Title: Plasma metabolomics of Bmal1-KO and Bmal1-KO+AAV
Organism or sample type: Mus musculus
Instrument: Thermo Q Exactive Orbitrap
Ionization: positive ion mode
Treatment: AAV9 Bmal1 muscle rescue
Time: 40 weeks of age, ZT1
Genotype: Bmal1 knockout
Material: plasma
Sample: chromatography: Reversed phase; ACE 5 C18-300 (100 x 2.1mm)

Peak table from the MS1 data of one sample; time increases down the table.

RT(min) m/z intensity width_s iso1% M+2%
12.54 468.307 2.8e5 3 21 -
12.56 476.276 2.9e5 3 26 -
12.57 231.231 1.6e5 3 15 -
12.57 177.054 8.9e5 3 11 -
12.57 223.096 4.4e5 3 13 -
12.57 149.023 4.0e5 5 - -
12.57 245.078 2.0e5 3 14 -
12.58 81.521 4.0e5 2 - -
12.58 354.284 8.9e5 3 20 3
12.60 81.521 4.1e5 6 - -
12.61 191.143 1.4e5 3 14 -
12.61 273.205 2.2e5 3 15 -
12.61 195.137 1.6e5 4 13 -
12.62 255.195 1.2e5 4 - -
12.63 288.252 1.7e5 3 20 -
12.65 603.292 3.0e5 3 33 8
12.66 621.302 1.4e5 3 29 -
12.67 421.316 8.0e5 3 28 3
12.67 407.300 1.7e5 3 24 -
12.69 81.521 3.8e5 1 - -
12.69 243.195 2.3e5 3 13 -
12.69 235.168 2.1e5 130 16 -
12.69 211.169 1.6e5 9 17 -
12.69 542.323 4.3e5 3 31 -
12.70 476.276 4.8e5 3 25 -
12.70 213.184 4.7e5 4 - -
12.71 490.289 3.1e5 3 25 -
12.72 526.292 3.8e5 4 33 8
12.72 209.153 2.7e5 4 15 -
12.72 193.122 1.4e5 4 14 -
12.73 111.117 4.1e5 5 10 -
12.73 102.091 1.2e5 102 - -
12.74 81.521 3.9e5 3 - -
12.75 235.132 1.1e6 5 15 -
12.75 502.292 2.4e5 4 26 -
12.75 257.114 1.9e5 4 17 -
12.76 546.282 2.1e5 3 26 -
12.78 256.263 2.4e5 4 17 -
12.79 494.323 8.7e5 5 27 -
12.79 516.305 1.3e5 4 26 -
12.80 540.305 4.7e5 3 30 -
12.80 278.638 1.3e5 3 32 -
12.81 564.305 2.2e5 3 30 -
12.83 119.090 2.0e5 90 - -
12.84 452.276 1.2e5 3 26 -
12.85 512.334 6.0e5 3 26 5
12.85 571.086 2.6e5 3 32 9
12.86 81.521 3.6e5 2 - -
12.87 526.292 2.8e5 3 31 10
12.87 223.169 1.2e5 6 - -
12.88 502.292 2.0e5 3 27 -
12.89 214.252 3.1e5 5 16 -
12.89 437.192 2.7e5 3 23 -
12.89 453.166 1.8e5 3 26 10
12.89 546.282 1.7e5 3 29 -
12.89 415.210 3.6e5 3 27 -
12.89 432.237 2.7e5 3 25 -
12.92 197.153 7.0e5 4 12 -
12.93 213.184 5.0e5 5 13 -
12.93 81.521 3.7e5 7 - -
12.93 544.338 1.7e5 9 - -
12.93 125.071 1.4e5 90 - -
12.95 266.638 2.5e5 4 27 -
12.95 532.279 1.4e5 6 27 11
12.96 566.322 1.9e5 3 - -
12.98 230.247 4.7e5 4 15 -
12.98 183.174 4.2e5 4 13 -
13.00 227.200 3.8e5 3 14 -
13.01 500.273 3.8e5 2 28 -
13.01 258.623 2.3e5 3 31 -
13.01 337.272 1.9e5 3 - -
13.01 338.290 1.9e5 3 21 -
13.01 321.262 1.3e5 3 20 -
13.01 780.550 1.2e5 12 - -
13.02 81.521 3.1e5 4 - -
13.02 83.086 1.9e5 8 - -
13.02 227.127 9.7e5 3 13 -
13.02 249.109 3.2e5 3 14 -
13.02 524.274 2.5e5 3 30 -
13.02 270.623 2.3e5 3 34 -
13.02 244.154 1.4e5 3 - -
13.02 251.163 1.3e5 3 - -
13.03 482.323 2.2e5 4 26 -
13.04 277.236 2.5e5 3 19 -
13.04 294.263 2.2e5 3 20 -
13.05 548.273 2.9e5 3 30 7
13.05 282.623 2.2e5 3 - -
13.05 828.549 1.5e5 11 50 -
13.07 101.071 2.1e5 90 - -
13.08 287.221 1.7e5 3 14 -
13.08 166.098 1.5e5 3 - -
13.09 299.257 1.4e5 3 19 -
13.09 255.193 1.2e5 3 - -
13.10 233.210 2.9e5 2 14 -
13.10 185.153 9.5e5 5 13 -
13.10 167.143 4.8e5 4 12 -
13.10 84.064 3.1e5 2 - -
13.10 558.294 2.5e5 4 31 13
13.11 288.633 1.7e5 3 - -
13.11 111.541 1.3e5 11 - -
13.12 287.632 3.5e5 4 - -
13.12 81.521 2.6e5 2 - -
13.12 271.657 6.6e5 4 44 -
13.13 539.310 1.9e5 3 56 -
13.13 125.000 1.5e5 4 - -
13.13 291.646 6.2e5 3 7 -
13.13 288.134 1.2e5 3 - -
13.13 184.063 2.2e5 3 - -
13.14 283.657 2.0e5 3 47 -
13.14 303.646 3.2e5 3 38 -
13.14 567.323 3.2e5 5 - -
13.14 295.657 1.2e5 2 50 -
13.14 292.148 2.0e5 3 22 -
13.15 81.521 2.7e5 1 - -
13.15 547.347 2.5e5 3 16 -
13.15 997.623 2.2e5 2 43 -
13.15 548.273 1.3e5 3 35 -
13.16 270.623 1.7e5 3 28 -
13.16 282.622 1.7e5 3 35 -
13.16 170.055 1.3e5 3 - -
13.16 500.273 2.5e5 3 31 -
13.17 259.190 4.3e5 3 14 -
13.17 524.274 1.9e5 3 - -
13.17 258.623 2.3e5 3 - -
13.20 81.521 2.7e5 3 - -
13.20 828.549 1.3e5 4 - -
13.20 810.597 1.3e5 28 - -
13.20 780.549 1.2e5 4 45 -
13.20 504.301 4.5e5 5 24 4
13.20 109.522 1.2e5 7 - -
13.21 140.068 5.9e5 3 5 -
13.21 119.090 1.7e5 4 - -
13.21 257.210 1.2e5 3 - -
13.22 82.538 3.8e5 9 - -
13.23 209.153 2.4e5 3 14 -
13.23 179.106 2.1e5 3 14 -
13.23 247.166 1.2e5 98 - -
13.23 606.294 1.7e5 2 36 -
13.24 303.646 6.9e5 2 35 -
13.24 295.657 2.0e5 3 50 -
13.24 311.632 1.7e5 2 26 -
13.24 81.521 2.6e5 2 - -
13.25 528.307 2.2e5 2 37 -
13.25 299.632 2.1e5 4 - -
13.25 291.646 9.3e5 3 32 -
13.25 571.346 3.0e5 2 - -
13.26 283.657 2.3e5 3 47 -
13.26 551.311 2.4e5 2 61 -
13.26 239.127 1.7e5 3 - -
13.26 563.312 1.7e5 2 40 -
13.27 288.633 2.8e5 5 50 -
13.27 531.321 1.5e5 4 - -
13.27 288.651 1.2e5 4 - -
13.28 539.310 5.3e5 3 47 -
13.28 184.073 2.4e5 4 - -
13.28 271.657 7.0e5 5 41 -
13.28 502.329 2.6e5 2 - -
13.28 288.134 2.1e5 5 - -
13.29 272.657 1.7e5 4 - -
13.29 531.826 1.2e5 3 - -
13.30 287.632 6.0e5 5 - -
13.30 84.064 3.2e5 9 - -
13.30 287.129 1.5e5 5 - -
13.30 431.315 3.5e5 3 - -
13.32 269.258 4.2e5 5 21 -
13.32 81.521 2.3e5 3 - -
13.33 84.064 3.9e5 5 - -
13.33 197.153 2.9e5 7 15 -
13.33 111.541 1.2e5 26 - -
13.34 558.294 3.4e5 7 - -
13.35 253.179 2.5e5 4 17 -
13.35 504.307 2.9e5 3 30 -
13.36 570.353 7.4e5 3 32 9
13.37 81.521 3.1e5 2 - -
13.37 413.229 6.5e5 3 21 3
13.38 454.291 4.9e5 3 24 5
13.38 299.161 3.3e5 3 14 -
13.38 111.519 1.8e5 26 - -
13.38 435.211 4.1e5 3 20 -
13.39 370.294 1.7e5 3 22 -
13.39 255.231 1.2e5 3 - -
13.39 102.536 2.5e5 23 - -
13.39 258.278 2.1e5 3 18 -
13.39 88.076 1.6e5 25 - -
13.39 94.546 1.4e5 25 - -
13.40 81.521 2.8e5 4 - -
13.40 95.044 1.8e5 24 - -
13.41 129.054 4.2e5 3 5 -
13.42 259.190 5.0e5 3 16 -
13.42 111.044 1.9e5 4 - -
13.42 281.172 1.3e5 3 - -
13.42 147.065 3.7e5 3 6 -
13.42 267.171 5.0e5 3 13 -
13.43 508.339 7.0e5 4 28 6
13.43 151.035 1.7e5 23 - -
13.43 125.071 1.5e5 23 - -
13.43 530.320 1.2e5 6 - -
13.43 269.258 5.4e5 4 19 -
13.43 211.109 1.7e5 3 - -
13.44 125.986 2.1e5 23 - -
